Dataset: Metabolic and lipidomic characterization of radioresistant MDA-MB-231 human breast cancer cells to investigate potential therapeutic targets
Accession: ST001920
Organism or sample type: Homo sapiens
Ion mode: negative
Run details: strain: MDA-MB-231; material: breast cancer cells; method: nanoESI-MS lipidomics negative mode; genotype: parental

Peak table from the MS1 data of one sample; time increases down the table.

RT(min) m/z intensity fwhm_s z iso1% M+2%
0.14 617.9 2.5e3 3 - - -
0.14 508.3 2.2e3 2 - - -
0.14 590.0 3.9e3 7 - - -
0.14 836.6 3.6e3 5 - - -
0.14 775.6 2.9e3 6 - - -
0.14 773.7 2.6e3 4 - - -
0.14 631.9 2.6e3 1 - - -
0.14 1041.6 2.4e3 5 - - -
0.14 791.4 2.2e3 7 - - -
0.14 808.4 4.7e3 3 - - -
0.14 569.1 3.2e3 9 - - -
0.14 1038.4 2.3e3 2 - - -
0.14 766.5 2.2e3 8 - - -
0.14 608.4 6.2e3 12 - - -
0.14 616.3 5.3e3 2 - - -
0.14 748.7 4.9e3 4 - - -
0.14 606.4 3.1e3 5 - - -
0.14 750.6 2.8e3 5 - - -
0.14 578.9 2.5e3 3 - - -
0.14 1013.5 2.5e3 9 - - -
0.14 1065.0 2.3e3 2 - - -
0.14 1011.7 2.2e3 2 - - -
0.14 567.1 4.9e3 10 - - -
0.14 775.7 3.3e3 3 - - -
0.14 508.1 3.0e3 2 - - -
0.14 549.2 2.8e3 3 - - -
0.14 618.5 2.7e3 2 - - -
0.14 865.6 2.2e3 10 - - -
0.14 1087.9 2.2e3 11 - - -
0.14 622.1 2.1e3 1 - - -
0.15 835.5 5.4e3 4 - - -
0.15 592.1 4.2e3 16 - - -
0.15 809.6 3.8e3 15 - - -
0.15 818.4 3.7e3 5 - - -
0.15 533.2 3.3e3 12 - - -
0.15 1062.6 2.5e3 4 - - -
0.15 592.7 2.2e3 2 - - -
0.15 761.3 5.5e3 14 - - -
0.15 888.8 3.2e3 2 - - -
0.15 816.4 2.9e3 1 - - -
0.15 721.5 2.7e3 2 - - -
0.15 1089.5 2.4e3 1 1 104 -
0.15 838.5 2.3e3 7 - - -
0.15 1012.6 2.2e3 5 - - -
0.15 566.4 6.2e3 2 - - -
0.15 785.0 4.4e3 2 - - -
0.15 578.6 3.9e3 2 - - -
0.15 591.1 3.7e3 6 - - -
0.15 746.5 2.8e3 7 - - -
0.15 1040.1 2.4e3 2 - - -
0.15 624.1 2.3e3 9 - - -
0.15 577.8 4.3e3 2 - - -
0.15 864.7 3.2e3 7 - - -
0.15 832.6 2.6e3 5 - - -
0.15 577.1 2.6e3 10 - - -
0.15 626.3 2.4e3 8 - - -
0.15 616.1 5.7e3 10 - - -
0.15 808.6 4.1e3 13 - - -
0.15 1064.7 2.4e3 11 - - -
0.15 844.5 2.4e3 8 - - -
0.15 596.9 2.3e3 1 - - -
0.15 646.9 2.2e3 5 - - -
0.16 861.6 3.5e3 7 1 65 -
0.16 719.6 3.3e3 6 - - -
0.16 632.9 3.3e3 6 - - -
0.16 551.1 3.0e3 8 - - -
0.16 1068.6 2.4e3 9 - - -
0.16 883.6 2.2e3 5 1 65 -
0.16 789.2 5.2e3 5 - - -
0.16 540.0 4.4e3 10 1 35 -
0.16 558.1 4.0e3 9 - - -
0.16 888.6 3.5e3 5 - - -
0.16 1040.5 3.1e3 15 - - -
0.16 819.5 2.8e3 5 - - -
0.16 600.2 2.6e3 13 - - -
0.16 1014.5 2.5e3 6 - - -
0.16 617.6 2.5e3 8 - - -
0.16 883.6 2.4e3 3 1 61 -
0.16 507.3 2.3e3 3 - - -
0.16 721.6 2.1e3 7 - - -
0.16 749.5 2.6e3 4 - - -
0.16 619.0 2.3e3 4 - - -
0.16 535.7 5.9e3 4 - - -
0.16 557.8 3.0e3 1 - - -
0.16 762.5 2.4e3 3 - - -
0.16 837.6 2.2e3 5 - - -
0.16 614.7 2.1e3 3 - - -
0.17 578.1 5.1e3 11 - - -
0.17 785.0 4.8e3 2 - - -
0.17 818.5 3.5e3 5 - - -
0.17 1064.3 2.3e3 8 - - -
0.17 596.3 4.9e3 4 - - -
0.17 556.6 3.9e3 3 - - -
0.17 508.1 2.3e3 6 - - -
0.17 1037.0 2.3e3 5 - - -
0.17 804.3 2.2e3 3 - - -
0.17 647.2 2.1e3 5 - - -
0.17 774.6 2.7e3 8 - - -
0.17 567.4 4.3e3 2 - - -
0.17 593.1 2.9e3 7 - - -
